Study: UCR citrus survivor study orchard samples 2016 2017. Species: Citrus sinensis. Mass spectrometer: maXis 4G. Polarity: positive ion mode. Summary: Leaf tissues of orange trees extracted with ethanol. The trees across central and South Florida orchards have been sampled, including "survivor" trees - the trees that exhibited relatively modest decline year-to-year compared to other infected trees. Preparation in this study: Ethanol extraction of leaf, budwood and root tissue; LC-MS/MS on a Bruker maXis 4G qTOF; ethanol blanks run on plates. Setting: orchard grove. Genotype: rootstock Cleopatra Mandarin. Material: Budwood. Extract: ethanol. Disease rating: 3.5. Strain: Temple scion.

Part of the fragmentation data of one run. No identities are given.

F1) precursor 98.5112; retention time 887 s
77.9985(44)
86.0069(44)
87.0038(898)
88.0058(41)
90.9475(68)
95.0091(73)
96.0083(1000)
97.0083(68)

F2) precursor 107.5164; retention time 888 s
86.0053(1000)
88.9531(647)
95.0139(1000)
97.0071(386)
97.0284(177)
97.9503(344)

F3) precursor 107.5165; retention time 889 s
77.0029(201)
78.0015(221)
79.0175(208)
85.9494(148)
86.0051(1000)
93.0202(409)
95.0073(778)
100.9407(121)

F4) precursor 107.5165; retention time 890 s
86.0049(675)
87.0016(1000)
95.0312(825)
97.0088(650)

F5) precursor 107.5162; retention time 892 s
76.9997(200)
78.9828(147)
86.0065(520)
87.0022(707)
90.9035(100)
95.0102(1000)
95.0331(353)
95.9970(140)
97.0056(480)
98.0152(160)
99.0169(133)
102.0147(233)
105.0152(347)

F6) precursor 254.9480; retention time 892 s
105.0190(102)
126.9731(171)
132.8965(117)
168.9244(132)
169.9070(122)
169.9326(395)
175.0038(93)
176.9370(117)
183.9097(185)
195.9079(224)
198.9224(102)
203.9366(366)
204.9437(244)
208.8845(137)
212.9530(98)
213.8806(137)
213.9214(1000)
230.9264(171)
230.9845(210)
231.9340(551)
231.9575(181)
232.0281(93)
232.9331(137)
232.9567(254)
233.9140(98)
236.9435(625)
243.9116(102)
243.9357(141)
246.9193(146)
248.9350(122)
249.9504(117)
250.9071(132)
250.9450(107)
251.0834(127)
252.9591(112)
254.9451(595)

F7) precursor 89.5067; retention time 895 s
77.9995(43)
86.0059(41)
87.0037(1000)

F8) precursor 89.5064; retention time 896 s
77.9990(71)
86.0060(63)
87.0037(1000)

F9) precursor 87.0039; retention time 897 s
77.9971(87)
84.9592(164)
87.0035(1000)

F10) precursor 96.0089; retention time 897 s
77.9987(153)
85.9846(89)
86.0071(245)
87.0032(1000)
88.9556(70)
90.9450(113)
93.9525(48)
94.0631(62)
96.0073(266)

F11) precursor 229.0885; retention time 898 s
74.9534(26)
95.0473(37)
97.9918(29)
105.9356(27)
107.9571(34)
108.9555(26)
114.9709(183)
118.9409(77)
119.9553(65)
128.0605(71)
128.9489(142)
131.0864(41)
136.9310(29)
143.9566(29)
144.0539(38)
144.9381(30)
146.9627(86)
157.0637(38)
159.9531(32)
159.9677(69)
163.9390(391)
165.9452(27)
169.0600(37)
181.1127(34)
181.9501(524)
185.9245(64)
186.9563(389)
187.0411(50)
201.0529(40)
203.9339(42)
204.9278(53)
204.9642(122)
206.9602(30)
213.0541(38)
214.0764(38)
229.0846(1000)

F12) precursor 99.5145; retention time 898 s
78.0000(91)
86.0050(51)
87.0032(1000)
88.0038(66)
88.0228(37)
90.9468(71)
96.0089(649)
97.0069(81)

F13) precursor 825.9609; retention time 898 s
86.9369(95)
148.0343(62)
166.0219(80)
182.0870(179)
246.9205(113)
266.8792(66)
271.9664(66)
272.9340(88)
308.8931(73)
340.9301(73)
429.9090(102)
449.8900(91)
453.9379(109)
463.9692(73)
467.9430(91)
471.9062(150)
563.5943(95)
581.9422(328)
609.0623(95)
653.5266(91)
663.0975(88)
675.9980(80)
695.0790(80)
699.7360(73)
738.2692(80)
746.5543(102)
750.5688(120)
759.7917(88)
759.8652(80)
760.5397(113)
769.5703(73)
775.2178(117)
785.5267(106)
822.0071(73)
822.0780(102)
825.9619(1000)

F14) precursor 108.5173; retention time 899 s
78.0001(68)
86.0048(123)
87.0037(1000)
90.9464(85)
95.0123(58)
96.0094(655)
97.0092(100)
99.0126(133)
99.9470(103)
105.0128(79)

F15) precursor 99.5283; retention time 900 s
77.9975(48)
86.0052(114)
87.0035(1000)
88.0027(42)
88.0241(38)
90.9476(131)
96.0088(580)
97.0082(77)

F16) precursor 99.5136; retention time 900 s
86.0058(53)
87.0039(1000)
89.0045(47)
90.9469(116)
95.0093(32)
96.0084(475)
97.0095(164)

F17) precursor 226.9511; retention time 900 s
89.9368(88)
90.9462(133)
91.0515(81)
97.9683(94)
100.9429(120)
107.9496(84)
108.9581(84)
112.9753(91)
114.9686(334)
117.9754(78)
118.9439(380)
119.0848(84)
119.9506(117)
120.0501(101)
128.9512(237)
131.0497(81)
133.0224(81)
136.9552(208)
141.9618(104)
146.9577(302)
160.9682(188)
160.9951(81)
161.9468(133)
163.9388(331)
175.0468(104)
176.9842(104)
179.9818(120)
181.9483(1000)
181.9863(104)
183.9828(91)
184.9649(250)
186.9561(620)
187.9528(130)
202.9852(166)
203.9483(97)
204.9667(575)

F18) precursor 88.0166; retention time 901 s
77.9988(296)
79.0171(1000)
81.9361(519)
